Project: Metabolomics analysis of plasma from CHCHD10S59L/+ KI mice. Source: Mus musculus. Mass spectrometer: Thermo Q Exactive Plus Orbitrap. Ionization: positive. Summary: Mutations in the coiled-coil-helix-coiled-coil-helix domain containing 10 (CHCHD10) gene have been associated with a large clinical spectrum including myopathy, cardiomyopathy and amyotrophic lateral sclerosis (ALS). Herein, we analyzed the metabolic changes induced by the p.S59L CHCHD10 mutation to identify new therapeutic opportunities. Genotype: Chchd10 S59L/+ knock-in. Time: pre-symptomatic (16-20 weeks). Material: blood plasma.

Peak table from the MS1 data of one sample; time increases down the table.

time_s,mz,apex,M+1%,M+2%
128,256.176,1.7e6,-,-
128,284.208,1.0e6,-,-
128,240.079,9.7e5,-,-
128,133.086,6.8e5,-,-
128,187.145,3.6e5,-,-
128,655.500,1.4e6,47,10
128,70.066,4.7e5,-,-
128,746.503,3.5e5,53,-
128,135.081,2.7e5,-,-
129,150.055,1.7e6,9,-
129,301.177,1.5e6,14,-
129,136.112,1.4e6,-,-
129,204.069,9.0e5,13,-
129,286.185,8.4e5,-,-
129,326.379,6.7e5,28,-
129,216.124,4.5e5,-,-
129,153.091,2.8e5,-,-
129,252.160,2.8e5,-,-
129,115.051,9.7e5,-,-
129,307.164,4.0e5,20,-
129,168.066,1.2e6,-,-
130,225.160,4.1e5,-,-
130,629.485,3.3e5,-,-
130,266.114,4.1e5,20,-
130,345.201,3.2e5,28,-
130,304.301,4.0e5,30,-
130,222.086,4.0e5,-,-
131,220.089,1.1e6,-,-
131,227.176,3.8e5,-,-
131,455.274,3.7e5,-,-
131,142.095,8.7e5,-,-
132,243.171,3.5e5,-,-
132,198.110,6.8e5,-,-
132,159.102,5.1e5,-,-
132,196.097,3.6e5,-,-
133,442.293,1.2e6,24,-
133,245.150,3.1e5,-,-
133,200.238,3.4e5,-,-
134,210.124,4.0e5,-,-
134,177.066,3.9e5,-,-
134,457.254,2.9e5,-,-
134,136.040,2.1e6,8,-
134,254.095,8.8e5,17,34
134,108.045,5.2e5,-,-
134,239.078,4.7e5,-,-
134,219.077,4.4e5,-,-
134,137.046,3.6e5,-,-
134,256.105,3.4e5,-,-
135,130.050,5.8e5,-,-
135,270.182,4.8e5,-,-
135,190.072,5.8e5,-,-
136,112.113,1.2e6,-,-
136,285.218,4.2e5,-,-
136,226.155,3.4e5,-,-
137,95.086,1.9e6,-,-
137,141.111,1.0e6,-,-
137,339.240,3.6e5,-,-
137,139.123,3.6e5,-,-
138,74.097,1.6e6,-,-
138,417.259,8.5e5,27,-
138,185.165,7.2e5,14,-
138,166.087,1.0e6,11,-
138,123.081,1.1e6,-,-
138,223.145,3.2e5,-,-
139,415.243,1.2e6,26,-
139,105.071,4.3e5,-,-
139,259.166,2.1e6,17,-
139,350.225,2.9e5,36,49
139,356.255,1.1e6,-,-
139,378.230,4.0e5,-,-
139,207.150,1.3e6,-,-
139,138.092,3.0e5,-,-
140,427.243,3.1e5,-,-
140,123.081,6.9e5,-,-
140,243.143,6.9e5,-,-
140,133.102,4.4e5,-,-
140,243.123,3.8e5,-,-
141,287.197,9.4e5,18,-
141,151.112,5.0e5,-,-
141,222.122,1.9e6,10,9
141,83.061,1.7e6,-,-
141,180.100,1.5e6,10,-
141,403.243,6.9e5,21,-
141,196.134,5.4e5,-,-
141,72.082,3.8e5,-,-
141,281.148,3.3e5,-,-
141,179.107,3.0e5,-,-
142,240.132,1.6e6,10,-
142,168.139,5.2e5,-,-
142,173.129,4.7e5,-,-
142,130.159,4.4e5,-,-
142,194.115,3.4e5,-,-
142,230.139,1.2e6,-,-
142,254.148,6.5e5,-,-
142,272.198,4.3e5,-,-
142,290.208,3.1e5,-,-
142,378.165,2.1e6,23,-
142,300.203,1.9e6,-,-
142,293.096,1.7e6,-,-
142,254.187,8.6e5,-,-
